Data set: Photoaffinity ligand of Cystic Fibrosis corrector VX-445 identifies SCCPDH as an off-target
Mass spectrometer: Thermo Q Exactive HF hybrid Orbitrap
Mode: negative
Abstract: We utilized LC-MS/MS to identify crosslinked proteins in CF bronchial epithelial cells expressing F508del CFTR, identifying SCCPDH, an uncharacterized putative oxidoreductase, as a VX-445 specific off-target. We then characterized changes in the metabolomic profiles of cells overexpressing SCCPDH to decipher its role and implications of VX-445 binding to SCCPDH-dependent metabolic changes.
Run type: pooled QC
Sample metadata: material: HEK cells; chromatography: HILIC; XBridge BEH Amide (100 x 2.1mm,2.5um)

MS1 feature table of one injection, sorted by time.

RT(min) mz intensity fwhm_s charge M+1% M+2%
2.70 322.995 3.0e4 14 - - -
2.70 457.031 2.7e4 15 - - -
2.71 204.791 4.1e4 14 - - -
2.71 260.998 2.7e4 11 - - -
2.72 475.022 3.5e4 9 - - -
2.72 130.050 1.6e5 2 - - -
2.72 89.040 8.6e4 6 - - -
2.72 88.817 7.7e4 4 - - -
2.72 89.232 6.6e4 3 - - -
2.72 889.580 5.4e4 12 1 47 -
2.72 329.005 2.9e4 50 - - -
2.72 507.028 2.9e4 13 - - -
2.73 178.815 1.1e5 15 - - -
2.73 382.997 3.3e4 24 - - -
2.73 397.030 3.2e4 14 - - -
2.73 466.996 3.1e4 18 - - -
2.73 191.013 2.7e4 10 - - -
2.73 836.539 8.0e4 11 - - -
2.73 384.994 3.6e4 16 - - -
2.73 208.786 3.1e4 12 - - -
2.73 849.551 2.9e4 11 - - -
2.73 256.986 2.8e4 62 - - -
2.74 89.008 7.4e4 3 - - -
2.74 465.018 5.0e4 18 - - -
2.74 828.564 3.8e4 4 - - -
2.74 367.020 3.2e4 11 - - -
2.74 461.006 3.1e4 23 - - -
2.74 230.988 3.1e4 16 - - -
2.75 206.789 6.5e4 13 - - -
2.75 192.989 4.0e4 17 - - -
2.75 287.013 3.2e4 18 - - -
2.75 531.009 3.0e4 10 - - -
2.75 467.014 2.9e4 23 - - -
2.76 176.817 8.8e4 9 - - -
2.76 413.025 4.2e4 21 - - -
2.76 265.011 2.8e4 13 - - -
2.77 863.567 1.6e5 13 - - -
2.77 315.008 3.5e4 34 - - -
2.77 565.012 2.7e4 13 - - -
2.78 835.536 1.4e5 13 - - -
2.78 180.812 5.1e4 14 - - -
2.78 485.025 3.5e4 13 - - -
2.78 837.543 3.3e4 12 - - -
2.78 489.019 2.8e4 13 - - -
2.78 242.064 4.8e4 5 - - -
2.78 389.006 4.6e4 63 - - -
2.78 186.922 2.7e4 14 - - -
2.78 346.996 2.9e4 13 - - -
2.79 453.018 3.2e4 32 - - -
2.79 469.012 2.9e4 11 - - -
2.79 406.996 3.2e4 19 - - -
2.80 437.006 3.1e4 19 - - -
2.80 386.990 3.0e4 33 - - -
2.81 188.061 1.5e5 10 1 10 27
2.81 134.046 1.3e5 2 - - -
2.81 489.000 2.9e4 16 - - -
2.81 405.000 3.0e4 17 - - -
2.81 865.573 2.7e4 10 - - -
2.82 299.015 3.6e4 16 - - -
2.82 864.571 7.8e4 10 - - -
2.82 191.073 3.1e4 7 - - -
2.83 326.989 3.8e4 13 - - -
2.83 268.986 3.0e4 25 - - -
2.84 459.010 2.9e4 14 - - -
2.84 106.041 1.2e5 2 - - -
2.84 228.966 7.3e4 17 - - -
2.84 337.009 5.9e4 18 - - -
2.85 132.867 1.6e5 4 - - -
2.85 267.009 2.8e4 4 - - -
2.86 140.985 4.7e4 15 - - -
2.86 180.917 2.8e4 11 - - -
2.88 132.867 1.9e5 2 - - -
2.88 189.858 5.0e4 19 - - -
2.88 313.052 4.0e4 19 - - -
2.90 164.835 8.5e4 21 - - -
2.90 132.867 2.1e5 8 - - -
2.90 187.860 7.8e4 21 - - -
2.91 141.867 3.1e4 18 - - -
2.92 178.920 7.5e4 29 - - -
2.92 106.040 5.4e4 2 - - -
2.93 282.953 2.8e4 12 - - -
2.95 89.040 3.0e4 2 - - -
2.96 106.041 2.1e5 1 - - -
2.96 155.046 5.1e4 5 - - -
2.98 189.033 1.9e5 6 1 9 -
2.98 162.022 5.7e4 6 - - -
2.98 301.048 3.9e4 5 - - -
3.00 265.083 1.0e5 5 - - -
3.03 135.030 8.8e4 13 - - -
3.03 174.001 4.7e4 26 - - -
3.03 160.061 1.7e5 5 - - -
3.03 106.040 1.3e5 1 - - -
3.07 132.867 1.9e5 23 - - -
3.11 106.040 5.7e4 2 - - -
3.12 192.033 3.0e4 7 - - -
3.14 279.039 1.8e5 15 - - -
3.16 134.047 1.9e5 1 - - -
3.17 306.058 9.7e4 14 - - -
3.17 357.125 4.8e4 10 - - -
3.17 146.982 4.1e4 25 - - -
3.18 157.011 9.8e4 51 - - -
3.18 266.090 3.1e4 14 - - -
3.19 243.062 2.0e5 13 - - -
3.19 289.068 5.6e4 13 - - -
3.19 106.041 1.6e5 1 - - -
3.21 281.036 5.9e4 14 - - -
3.21 357.055 5.2e4 15 - - -
3.22 162.041 5.1e4 13 - - -
3.23 87.009 2.0e5 2 - - -
3.24 106.041 1.1e5 1 - - -
3.26 313.099 5.2e4 16 - - -
3.27 134.046 2.0e5 2 - - -
3.27 304.063 6.7e4 16 - - -
3.28 199.022 1.3e5 16 - - -
3.28 331.078 9.1e4 6 1 18 -
3.28 175.024 4.0e4 5 - - -
3.29 302.066 1.8e5 17 - - -
3.29 329.085 6.5e4 17 - - -
3.30 134.046 1.8e5 2 - - -
3.31 380.082 3.0e4 16 - - -
3.31 355.109 2.8e4 7 - - -
3.32 354.106 1.8e5 8 - - -
3.32 171.946 4.5e4 60 - - -
3.32 230.960 4.1e4 9 - - -
3.32 201.088 4.4e4 6 - - -
3.33 144.967 3.2e4 11 - - -
3.34 154.995 4.7e4 13 - - -
3.34 197.006 1.3e5 10 - - -
3.36 171.986 2.8e4 13 - - -
3.37 151.025 1.7e5 14 - - -
3.38 200.986 3.8e4 4 - - -
3.39 371.086 3.0e4 6 - - -
3.40 106.040 5.9e4 1 - - -
3.41 262.092 3.0e4 7 - - -
3.42 106.040 8.8e4 1 - - -
3.45 75.009 7.4e4 17 - - -
3.52 106.041 1.1e5 1 - - -
3.57 163.061 2.8e4 5 - - -
3.59 146.982 3.4e4 17 - - -
3.60 106.041 7.3e4 1 - - -
3.65 173.045 8.0e4 7 - - -
3.67 106.040 9.3e4 1 - - -
3.69 106.041 5.1e4 1 - - -
3.78 307.112 5.7e4 11 1 20 -
3.79 106.041 4.8e4 1 - - -
3.82 201.038 2.0e5 17 - - -
3.82 225.000 3.7e4 18 - - -
3.83 106.041 5.6e4 1 - - -
3.84 116.035 3.7e4 6 - - -
3.85 157.011 1.5e5 30 - - -
3.85 289.012 3.6e4 32 - - -
3.85 245.114 3.1e4 7 - - -
3.86 192.928 3.6e4 23 - - -
3.87 257.089 2.8e4 9 - - -
3.87 347.121 3.3e4 8 - - -
3.87 194.103 1.9e5 10 - - -
3.87 129.975 2.7e4 11 - - -
3.88 326.903 2.9e4 9 - - -
3.89 180.972 3.3e4 11 - - -
3.89 313.012 3.0e4 22 - - -
3.90 94.981 1.0e5 10 - - -
3.90 146.965 4.4e4 10 - - -
3.90 174.001 1.1e5 15 - - -
3.92 397.029 2.9e4 19 - - -
3.92 146.923 2.8e4 30 - - -
3.93 170.996 2.7e4 11 - - -
3.93 305.003 3.2e4 66 - - -
3.93 435.008 3.1e4 28 - - -
3.93 175.024 3.4e4 5 - - -
3.94 236.999 3.0e4 18 - - -
3.95 253.010 2.9e4 16 - - -
3.95 140.985 2.7e4 20 - - -
3.95 190.928 1.6e5 23 - - -
3.95 130.992 6.3e4 20 - - -
3.95 413.025 3.1e4 22 - - -
3.96 106.040 1.2e5 1 - - -
3.96 259.001 9.0e4 22 - - -
3.96 176.997 6.9e4 19 - - -
3.96 208.072 7.4e4 18 - - -
3.96 187.047 3.6e4 15 - - -
3.97 134.046 1.9e5 19 - - -
3.97 215.023 1.5e5 13 - - -
3.97 323.014 8.8e4 20 - - -
3.97 241.010 8.5e4 20 - - -
3.97 170.987 7.9e4 29 - - -
3.97 144.041 6.8e4 17 - - -
3.97 219.068 6.0e4 9 - - -
3.97 223.020 4.9e4 16 - - -
3.97 337.029 4.9e4 19 - - -
3.97 128.996 4.5e4 20 - - -
3.97 116.995 4.2e4 19 - - -
3.97 159.007 4.2e4 16 - - -
3.97 250.995 3.8e4 70 - - -
3.97 162.982 3.7e4 20 - - -
3.97 144.030 3.5e4 6 - - -
3.97 186.922 3.1e4 13 - - -
3.97 95.025 2.8e4 24 - - -
3.97 139.984 2.0e5 12 - - -
3.97 209.004 7.3e4 19 - - -
3.97 144.102 6.6e4 7 - - -
3.97 212.998 3.2e4 17 - - -
3.97 84.009 2.8e4 20 - - -
3.97 427.021 2.7e4 20 - - -
3.98 167.055 1.4e5 10 - - -
3.98 127.001 4.8e4 17 - - -
3.98 247.000 3.4e4 41 - - -
3.98 197.002 2.7e4 19 - - -
3.99 187.941 6.4e4 16 - - -
3.99 262.130 5.6e4 7 - - -
3.99 141.016 2.8e4 10 - - -
3.99 188.092 4.4e4 7 - - -
3.99 286.996 4.3e4 22 - - -
3.99 501.037 2.7e4 20 - - -
4.00 73.029 4.2e4 8 - - -
4.00 281.005 2.9e4 25 - - -
4.00 262.995 2.8e4 20 - - -
4.01 102.948 2.9e4 18 - - -
4.01 408.060 2.7e4 7 - - -
4.01 186.998 3.8e4 21 - - -
4.01 191.013 3.8e4 17 - - -
4.01 330.117 3.6e4 6 - - -
4.01 269.006 3.3e4 21 - - -
4.02 214.033 6.2e4 5 - - -
4.02 188.997 4.4e4 35 - - -
4.02 98.907 3.2e4 16 - - -
4.02 144.991 8.6e4 19 - - -
4.02 301.012 4.6e4 21 - - -
4.02 145.050 4.0e4 16 - - -
4.02 255.026 3.9e4 17 - - -
4.02 102.056 3.4e4 5 - - -
4.02 202.993 3.2e4 27 - - -
4.02 136.862 1.1e5 18 - - -
4.02 291.007 9.7e4 20 - - -
4.02 147.049 6.1e4 4 - - -
4.02 146.987 5.7e4 21 - - -
4.02 447.027 4.2e4 20 - - -
4.02 365.024 3.3e4 18 - - -
4.02 190.993 3.2e4 21 - - -
4.02 387.009 3.0e4 27 - - -
4.02 499.022 2.8e4 14 - - -
4.03 273.017 7.6e4 18 - - -
4.03 258.059 3.4e4 6 - - -
4.03 451.038 3.1e4 19 - - -
4.03 267.009 2.9e4 9 - - -
4.03 257.006 4.0e4 23 - - -
4.03 200.998 3.8e4 20 - - -
4.03 221.004 2.9e4 16 - - -
4.04 94.995 9.5e4 17 - - -
4.04 305.023 5.4e4 19 - - -
4.04 254.990 3.1e4 20 - - -
4.04 214.993 2.9e4 22 - - -
4.04 92.996 1.6e5 19 - - -
4.04 152.996 6.3e4 23 - - -
4.04 419.032 4.1e4 20 - - -
4.04 417.018 3.8e4 23 - - -
4.04 231.023 2.8e4 6 - - -
4.04 299.016 3.1e4 18 - - -
4.04 347.014 2.8e4 22 - - -
4.05 205.009 2.8e4 23 - - -
4.05 107.025 5.2e4 20 - - -
4.05 235.926 4.8e4 86 - - -
4.05 171.007 2.9e4 20 - - -
4.06 319.039 2.8e4 17 - - -
4.06 162.838 1.0e5 7 - - -
4.06 146.938 1.0e5 27 - - -
4.07 160.841 1.1e5 8 - - -
4.07 258.916 3.4e4 8 - - -
4.08 164.835 2.9e4 7 - - -
4.09 146.965 5.4e4 6 - - -
4.09 211.082 2.9e4 13 - - -
4.11 165.076 4.4e4 5 - - -
4.11 475.022 3.5e4 11 - - -
4.16 361.094 4.6e4 8 1 24 -
4.16 407.036 6.5e4 9 1 16 -
4.16 383.075 3.3e4 8 - - -
4.17 566.116 4.2e4 8 1 24 -
4.18 334.057 1.2e5 8 - - -
4.18 189.040 7.5e4 6 - - -
4.19 416.991 4.8e4 8 - - -
4.19 815.202 4.8e4 6 - - -
4.19 633.101 6.5e4 7 1 27 -
4.19 837.184 4.2e4 7 1 37 -
4.20 565.113 2.0e5 7 - - -
4.20 385.055 4.7e4 7 - - -
4.20 542.134 3.8e4 6 - - -
4.20 539.143 3.1e4 7 - - -
4.20 859.166 2.8e4 5 - - -
4.20 271.048 2.7e4 4 - - -
4.21 340.052 3.2e4 9 - - -
4.23 432.130 6.8e4 3 1 18 -
4.24 160.061 2.1e5 7 - - -
4.25 141.867 3.0e4 2 - - -
4.25 187.860 7.6e4 2 - - -
4.25 189.857 4.3e4 2 - - -
4.25 431.903 2.9e4 2 - - -
4.25 331.017 2.7e4 4 - - -
4.25 623.073 3.7e4 3 1 31 -
4.25 271.044 2.7e4 2 - - -
4.25 315.833 3.8e4 2 - - -
4.25 317.830 3.1e4 2 - - -
4.26 601.090 5.7e4 4 - - -
4.26 197.795 2.9e4 5 - - -
4.26 329.020 9.7e4 4 - - -
4.28 94.925 1.9e5 2 - - -
4.28 215.868 4.3e4 3 - - -
4.28 364.997 3.1e4 2 - - -
4.28 401.068 2.8e4 3 - - -
4.29 127.869 1.8e5 3 - - -
4.29 196.811 1.6e5 20 - - -
4.29 179.840 1.5e5 3 - - -
4.29 181.837 1.4e5 3 - - -
4.29 209.833 1.2e5 3 - - -
4.29 213.889 6.4e4 3 - - -
4.29 197.818 6.3e4 9 - - -
4.29 215.886 4.4e4 4 - - -
4.29 161.849 3.7e4 2 - - -
4.29 195.799 3.6e4 3 - - -
4.29 183.834 3.5e4 4 - - -
4.29 261.088 3.4e4 6 - - -
4.29 129.866 2.9e4 4 - - -
4.29 199.794 2.8e4 4 - - -
4.30 197.816 5.6e4 5 - - -
4.30 195.821 5.2e4 3 - - -
4.30 168.077 5.1e4 5 - - -
4.31 303.050 7.3e4 7 - - -
4.31 299.866 4.3e4 8 - - -
4.31 160.833 4.1e4 4 - - -
4.31 199.035 3.8e4 5 - - -
4.31 261.892 3.6e4 22 - - -
4.31 197.038 3.5e4 7 - - -
4.32 267.074 2.1e5 13 1 20 -
4.32 139.018 1.8e5 6 - - -
4.32 306.041 1.2e5 4 - - -
4.32 280.070 3.7e4 3 - - -
4.32 152.883 3.4e4 8 - - -
4.32 427.003 3.3e4 12 - - -
4.32 149.045 3.3e4 10 - - -
4.32 384.994 3.2e4 19 - - -
4.32 150.886 2.9e4 4 - - -
4.33 367.003 5.4e4 14 - - -
4.33 360.931 4.4e4 5 - - -
4.33 369.037 4.1e4 10 - - -
4.33 160.879 3.0e4 14 - - -
4.34 223.900 6.1e4 17 - - -
4.34 201.040 4.8e4 5 - - -
4.34 154.868 3.9e4 12 - - -
4.34 202.802 3.6e4 10 - - -
4.34 297.065 3.1e4 4 - - -
4.35 351.102 1.4e5 8 1 20 -
4.35 253.827 1.3e5 15 - - -
4.35 417.000 3.5e4 18 - - -
4.35 445.031 3.3e4 20 - - -
4.35 345.001 3.2e4 6 - - -
4.35 259.808 3.1e4 6 - - -
4.36 134.894 1.8e5 5 - - -
4.36 170.832 1.0e5 15 - - -
4.36 102.056 6.4e4 5 - - -
4.36 235.004 6.2e4 13 - - -
4.36 334.997 5.4e4 14 - - -
4.36 153.000 2.9e4 5 - - -
4.36 346.996 2.8e4 12 - - -
4.37 219.845 2.1e5 14 - - -
4.37 136.862 1.2e5 15 - - -
4.37 174.839 7.5e4 14 - - -
4.37 387.079 6.5e4 7 - - -
4.37 169.833 4.1e4 6 - - -
4.37 302.991 3.9e4 11 - - -
4.37 255.830 3.2e4 8 - - -
4.37 363.028 3.2e4 17 - - -
4.37 170.829 3.1e4 16 - - -
4.37 466.996 3.0e4 14 - - -
4.37 299.820 2.7e4 11 - - -
4.38 136.891 8.2e4 12 - - -
4.38 349.012 6.0e4 16 - - -
4.38 226.048 5.9e4 5 - - -
4.38 212.927 4.2e4 8 - - -
4.38 413.025 3.8e4 16 - - -
4.38 463.022 3.6e4 16 - - -
4.38 232.931 2.8e4 18 - - -
4.38 128.034 2.7e4 6 - - -
4.38 389.076 2.7e4 5 - - -
4.38 229.134 7.5e4 7 - - -
4.38 331.022 3.8e4 15 - - -
4.38 439.003 2.9e4 58 - - -
4.38 154.992 2.7e4 5 - - -
4.39 187.072 7.7e4 6 - - -
4.39 172.842 6.3e4 14 - - -
4.39 202.997 4.1e4 14 - - -
4.39 403.021 3.4e4 14 - - -
4.39 117.018 3.3e4 14 - - -
4.39 180.859 2.7e4 13 - - -
4.39 135.894 2.7e4 11 - - -
4.40 220.988 6.1e4 8 - - -
4.40 177.912 5.6e4 16 - - -
4.40 381.019 4.7e4 16 - - -
4.40 154.947 3.1e4 7 - - -
4.40 377.006 2.9e4 14 - - -
4.40 483.008 2.9e4 6 - - -
4.40 285.814 2.7e4 8 - - -
4.41 286.912 5.1e4 9 - - -
